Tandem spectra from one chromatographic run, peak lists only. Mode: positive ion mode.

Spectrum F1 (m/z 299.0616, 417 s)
strong (>30%): 299.061
medium (5-30%): 283.031 285.028 281.053 156.012

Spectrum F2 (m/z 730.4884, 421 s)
strong (>30%): 74.097 183.162
medium (5-30%): 185.159 147.185 403.288
weak (<5%): 292.230 677.689 572.255 192.970 294.225 442.698 136.070

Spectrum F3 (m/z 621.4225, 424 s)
strong (>30%): 74.097 183.162
medium (5-30%): 185.159 147.185
weak (<5%): 307.996

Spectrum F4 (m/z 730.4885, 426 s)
strong (>30%): 74.097 183.162
medium (5-30%): 185.160 147.185
weak (<5%): 294.222 173.130

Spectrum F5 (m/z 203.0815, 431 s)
strong (>30%): 171.055 203.082
weak (<5%): 94.026

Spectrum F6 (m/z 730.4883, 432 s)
strong (>30%): 74.097 183.162
medium (5-30%): 185.159 218.137 147.186
weak (<5%): 292.230 403.291 303.321 158.839 536.947 540.461 115.014

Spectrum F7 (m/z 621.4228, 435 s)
strong (>30%): 74.097 183.162
medium (5-30%): 185.159 147.186
weak (<5%): 359.093 302.930 211.073 113.053 57.892

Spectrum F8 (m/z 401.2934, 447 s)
strong (>30%): 74.097
medium (5-30%): 183.162
weak (<5%): 331.258 56.947

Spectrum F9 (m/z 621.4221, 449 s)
strong (>30%): 74.097 183.162
medium (5-30%): 185.159 147.186
weak (<5%): 588.711 108.120 167.860

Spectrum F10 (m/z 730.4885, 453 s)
strong (>30%): 74.097 183.162
medium (5-30%): 185.160 147.186 221.124
weak (<5%): 634.124 90.949 536.369 52.033

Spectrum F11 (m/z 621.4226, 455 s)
strong (>30%): 74.097 183.162
medium (5-30%): 185.159 147.186
weak (<5%): 206.888 502.206 242.999 588.238 71.932 90.107

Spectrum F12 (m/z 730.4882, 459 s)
strong (>30%): 74.097 183.162
medium (5-30%): 185.159 147.186 292.227 303.329
weak (<5%): 670.226 160.135 134.897 137.023 179.167

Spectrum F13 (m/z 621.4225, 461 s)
strong (>30%): 74.097 183.162
medium (5-30%): 147.185 185.159
weak (<5%): 224.101 303.345 443.111 54.954 207.153 264.104 122.119

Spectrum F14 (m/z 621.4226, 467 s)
strong (>30%): 74.097 183.162
medium (5-30%): 185.160 216.793 147.186 216.819
weak (<5%): 303.318 186.875 296.850 606.059 391.891 88.877

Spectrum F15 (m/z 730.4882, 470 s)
strong (>30%): 74.097 183.162
medium (5-30%): 185.159 147.186
weak (<5%): 224.278 437.814

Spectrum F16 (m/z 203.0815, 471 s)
strong (>30%): 171.055 203.082
weak (<5%): 191.854

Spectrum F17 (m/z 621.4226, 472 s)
strong (>30%): 74.097 183.162
medium (5-30%): 185.159 147.185 216.817 216.790 303.329
weak (<5%): 229.061

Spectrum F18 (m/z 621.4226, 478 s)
strong (>30%): 74.097 183.162
medium (5-30%): 185.159 147.186 219.910
weak (<5%): 303.337 425.175 368.344 563.956 57.070 66.910 220.869 75.100

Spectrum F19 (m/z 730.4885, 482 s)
strong (>30%): 74.097 183.162
medium (5-30%): 147.185 185.159 303.324 292.228
weak (<5%): 292.845 602.862 489.036 403.294

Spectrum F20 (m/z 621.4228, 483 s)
strong (>30%): 74.097 183.162
medium (5-30%): 185.159 218.005 147.186

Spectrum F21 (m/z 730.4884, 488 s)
strong (>30%): 74.097 183.162
medium (5-30%): 185.160 147.186 292.227 303.334
weak (<5%): 509.504 294.227 567.077 265.044 401.293 124.840

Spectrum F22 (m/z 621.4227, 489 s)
strong (>30%): 74.097 183.162
medium (5-30%): 185.159 147.186
weak (<5%): 303.327 294.941 69.925

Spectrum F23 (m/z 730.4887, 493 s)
strong (>30%): 74.097 183.162
medium (5-30%): 185.159 147.185 303.315 292.226 303.352
weak (<5%): 401.297 301.713 565.814 150.021 136.821 252.934

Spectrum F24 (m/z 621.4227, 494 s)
strong (>30%): 74.097 183.162
medium (5-30%): 185.159 147.185 218.751
weak (<5%): 303.323 99.944

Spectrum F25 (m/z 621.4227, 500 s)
strong (>30%): 74.097 183.162
medium (5-30%): 185.159 147.186
weak (<5%): 220.161 220.137 408.491 599.279 193.015 74.985

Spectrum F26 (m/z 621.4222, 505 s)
strong (>30%): 74.097 183.162
medium (5-30%): 216.753 185.159 147.186
weak (<5%): 303.339 84.923 132.021

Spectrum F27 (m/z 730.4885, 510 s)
strong (>30%): 74.097 183.162
medium (5-30%): 185.159 147.186 217.806 217.782
weak (<5%): 303.335 401.297 292.227 100.085 112.108

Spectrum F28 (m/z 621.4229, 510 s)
strong (>30%): 74.097 183.162
medium (5-30%): 185.159 147.185
weak (<5%): 303.337 339.700

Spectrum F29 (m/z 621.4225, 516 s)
strong (>30%): 74.097 183.162
medium (5-30%): 185.159 147.186 303.328
weak (<5%): 342.070 206.759 354.684

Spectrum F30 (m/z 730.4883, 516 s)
strong (>30%): 74.097 183.162
medium (5-30%): 185.159 147.186
weak (<5%): 292.229 294.225 103.888 269.702 63.062

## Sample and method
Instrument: Q Exactive HF
Study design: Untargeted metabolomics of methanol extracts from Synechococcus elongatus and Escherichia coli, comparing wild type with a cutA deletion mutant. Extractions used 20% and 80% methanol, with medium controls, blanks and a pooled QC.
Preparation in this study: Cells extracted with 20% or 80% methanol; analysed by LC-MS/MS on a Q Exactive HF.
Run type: pooled QC
Dataset: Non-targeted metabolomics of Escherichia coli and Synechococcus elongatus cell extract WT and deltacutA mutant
